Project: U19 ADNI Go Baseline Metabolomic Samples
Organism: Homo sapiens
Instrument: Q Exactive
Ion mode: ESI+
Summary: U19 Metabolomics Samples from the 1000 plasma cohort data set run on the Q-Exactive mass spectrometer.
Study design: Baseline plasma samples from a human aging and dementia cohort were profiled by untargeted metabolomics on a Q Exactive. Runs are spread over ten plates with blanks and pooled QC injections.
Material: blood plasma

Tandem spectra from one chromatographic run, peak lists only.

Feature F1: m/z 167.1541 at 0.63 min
167.1541	178
143.9966	53
128.0193	54
120.9809	90
102.9705	208
84.9602	999

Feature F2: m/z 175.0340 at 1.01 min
175.0340	313
166.0286	51
158.9614	89
158.0026	503
153.9555	98
151.9371	117
149.0349	49
148.0188	62
146.9612	355
135.9453	344
134.0031	76
133.9265	62
130.0080	57
128.9507	791
126.9554	84
125.9610	63
125.0025	999
114.9717	54
107.9506	126
106.9922	700
97.0079	268
92.9007	78
90.9481	59
89.9650	46
88.9689	164
55.9351	163

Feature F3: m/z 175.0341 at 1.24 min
175.0338	259
166.0290	78
158.9612	73
158.0025	304
153.9558	84
151.9368	78
148.0184	118
146.9611	270
146.0600	51
135.9452	262
133.9265	69
131.1657	46
130.0650	47
129.0907	59
128.9508	694
125.9612	52
125.0025	999
121.0775	45
106.9921	648
97.0080	155
92.9005	43
90.9483	89
89.9404	40
88.9689	134
72.0814	68
70.9585	77
55.9351	200

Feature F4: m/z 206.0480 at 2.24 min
184.9691	140
148.1640	57
143.9967	430
136.8774	55
125.9863	307
116.0529	125
102.9705	204
84.9601	999
80.9484	66

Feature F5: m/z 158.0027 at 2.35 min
153.9557	94
146.9611	186
141.9585	56
135.9452	232
131.9742	269
128.9507	556
125.9611	75
125.0025	999
113.9638	734
111.9685	76
107.9506	95
106.9922	901
98.0967	70
97.0079	471
90.9770	168
90.9481	162
88.9688	104
78.9975	157
72.9377	163
72.0814	92
55.9351	317

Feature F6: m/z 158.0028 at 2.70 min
153.9559	51
149.9846	65
146.9612	188
141.9587	48
135.9452	222
131.9742	256
128.9508	454
125.9611	59
125.0025	992
113.9638	567
111.9686	63
107.9506	84
106.9922	999
98.0968	72
97.0079	479
90.9770	287
90.9481	97
88.9689	67
78.9976	142
72.9377	139
72.0813	169
55.9352	268

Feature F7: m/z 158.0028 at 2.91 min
153.9557	56
149.9846	47
146.9612	161
141.9586	49
135.9452	227
131.9742	215
128.9507	424
125.9610	57
125.0025	999
113.9638	515
107.9506	103
106.9922	781
98.0968	102
97.0079	411
90.9770	329
90.9481	139
88.9689	78
78.9976	142
72.9377	135
72.0814	140
70.0658	50
55.9351	279

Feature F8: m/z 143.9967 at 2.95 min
122.0192	49
121.9662	176
120.9808	68
120.0236	131
115.1188	42
114.1153	515
103.9559	52
102.9705	178
101.1156	43
100.1123	999
85.0765	47
84.9601	718
72.0813	170
58.0658	41

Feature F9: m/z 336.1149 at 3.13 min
336.1150	999
321.0913	59
303.0805	70
220.1122	34
198.0598	40
193.8573	38
93.1175	32
91.8886	65
90.9769	65
80.9483	180
53.9731	27

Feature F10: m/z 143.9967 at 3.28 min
121.9662	207
120.9809	46
120.0237	86
114.1153	434
103.9559	64
102.9705	119
100.1124	999
98.0967	45
84.9602	485
72.0814	170
58.0658	41

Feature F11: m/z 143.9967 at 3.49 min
121.9662	279
120.0237	97
115.1186	40
114.1153	408
103.9559	71
102.9705	90
100.1124	999
85.0765	44
84.9602	461
72.0814	188
58.0658	54

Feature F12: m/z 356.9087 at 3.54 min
288.9210	321
240.0723	53
220.9344	768
218.8176	54
171.8070	56
164.9203	88
118.8780	62
114.9184	50
111.0219	58
107.0161	48
90.9770	999
82.9455	47
80.9483	131
69.8890	44
68.9233	49
54.9826	44

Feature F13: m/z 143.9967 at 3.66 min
121.9662	318
120.9808	43
120.0236	79
114.1153	378
103.9558	74
102.9705	110
100.1123	999
98.0968	41
84.9601	484
72.0813	206
62.9297	58
58.0658	52

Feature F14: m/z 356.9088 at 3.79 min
355.0614	76
289.1578	90
288.9208	322
288.1543	211
288.0644	58
220.9343	815
164.9199	79
164.0550	64
156.0382	60
136.0853	56
94.8583	62
90.9770	999
82.9454	96
80.9483	141
55.0810	57
51.0089	52

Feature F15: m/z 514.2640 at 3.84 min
504.1602	49
480.7552	46
402.7448	54
321.2065	109
303.1941	72
166.0944	97
165.0908	999
141.0185	70
90.9771	57
89.0603	107

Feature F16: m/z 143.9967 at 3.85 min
121.9662	332
120.9810	45
120.0236	65
114.1153	281
103.9558	86
102.9706	80
100.1124	999
84.9601	384
72.0814	176
62.9297	40
58.0658	48

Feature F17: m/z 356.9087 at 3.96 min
288.9212	313
220.9343	630
96.9220	79
90.9770	999
82.9453	69
80.9485	97
75.0767	43
53.9065	41

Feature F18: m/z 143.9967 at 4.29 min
121.9662	646
120.0236	59
114.1153	188
103.9558	159
102.9705	74
100.1124	999
88.0236	63
84.9601	334
79.0184	48
72.0813	169
62.9297	81
58.0658	42

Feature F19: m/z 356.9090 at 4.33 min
288.9215	284
220.9341	632
196.8474	42
96.9221	89
90.9770	999
80.9484	114

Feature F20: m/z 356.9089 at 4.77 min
288.9214	154
286.0643	49
285.8711	54
220.9343	598
170.9682	53
114.1273	46
110.8693	42
90.9770	999
82.9452	61
80.9483	201

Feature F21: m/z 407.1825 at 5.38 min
407.1822	999
354.2294	52
325.0838	48
274.1033	56
272.9439	89
234.2803	50
233.7574	57
220.9345	137
219.8525	58
204.9573	48
203.9826	50
193.2203	46
158.9640	48
153.0999	49
143.8607	52
138.0752	48
135.0031	88
108.9170	54
104.0347	46
100.9502	52
90.9771	585
82.9454	47
82.0242	42
80.9483	136

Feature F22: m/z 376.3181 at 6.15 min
376.3181	999
258.8941	19
123.0240	18
90.9770	191
85.0653	33
82.9453	19
80.9484	49

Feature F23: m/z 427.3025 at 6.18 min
427.3025	999
291.3590	28
208.8737	29
195.0067	27
158.9634	32
149.9436	33
96.9221	43
90.9771	161
82.9454	39
80.9483	61
64.9781	27

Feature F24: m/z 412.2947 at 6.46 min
412.2953	51
377.3211	236
376.3178	999
90.9770	163
82.9455	52
80.9484	89

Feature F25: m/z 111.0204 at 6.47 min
98.0075	149
97.0098	510
96.0097	166
89.0023	260
88.0046	661
87.0044	999
72.9377	46
70.0657	60

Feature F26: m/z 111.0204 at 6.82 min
107.0128	44
106.0152	55
98.9617	53
98.0076	299
97.0099	667
96.0097	201
90.9482	59
89.0023	309
88.0047	931
87.0045	999
83.0611	85
77.9994	52
72.9377	62
70.0659	92
70.0293	45
69.0454	55

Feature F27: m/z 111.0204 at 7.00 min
106.0151	63
98.0075	318
97.0099	759
96.0096	153
89.0024	463
88.0047	999
87.0045	983
83.0608	45
77.9993	79
71.0610	71
70.0657	240
69.0453	122

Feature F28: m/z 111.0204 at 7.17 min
98.0076	329
97.0099	637
96.0097	42
89.0024	509
88.0047	999
87.0045	346
83.0609	41
71.0610	42
70.0658	243
70.0294	40
69.0454	70

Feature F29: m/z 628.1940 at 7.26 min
429.0873	103
374.0799	47
373.0792	54
372.1006	115
371.1000	270
360.0291	49
359.0280	187
357.0680	108
356.0703	249
355.0693	914
341.0168	43
303.0196	103
301.0575	40
300.0620	110
299.0610	445
297.0822	93
286.0091	93
285.0091	514
281.0505	121
269.9789	40
268.9778	95
227.0216	61
226.0421	41
225.0428	361
224.0632	63
223.0633	564
167.0552	168
149.0447	117
93.0368	52
91.0577	999
73.0473	575

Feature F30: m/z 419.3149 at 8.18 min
280.1487	70
205.8775	69
185.1659	62
157.8168	67
150.0265	84
149.0233	999
85.1016	412
71.0861	802
57.0706	359

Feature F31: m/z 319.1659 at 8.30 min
319.1659	999
252.8758	86
184.8886	629
90.9770	78

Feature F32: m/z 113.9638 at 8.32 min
100.0246	65
100.0061	248
99.0063	517
96.0809	58
91.0009	381
90.0011	799
81.0337	44
80.0349	226
74.0606	43
73.0766	98
72.9377	70
72.0813	287
72.0284	148
71.0297	999
70.0658	87
59.0611	69
55.0549	42

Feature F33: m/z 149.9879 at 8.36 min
146.0296	103
144.9824	49
140.9510	65
133.9745	42
131.9742	52
129.0197	44
128.0192	999
126.9720	142
118.0350	85
115.9642	88
113.9638	157
111.0204	119
110.0089	150
105.0035	200
100.0247	457
97.0099	137
88.0047	260
87.0045	221
86.9931	102
82.0143	97
68.9828	45
67.9355	119

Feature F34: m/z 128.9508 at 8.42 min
113.9638	649
111.9686	46
96.0097	130
87.0045	999
86.0068	63
77.9992	80

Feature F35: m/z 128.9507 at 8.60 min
113.9638	679
111.9685	45
96.0096	130
87.0044	999
86.0068	64
77.9993	66
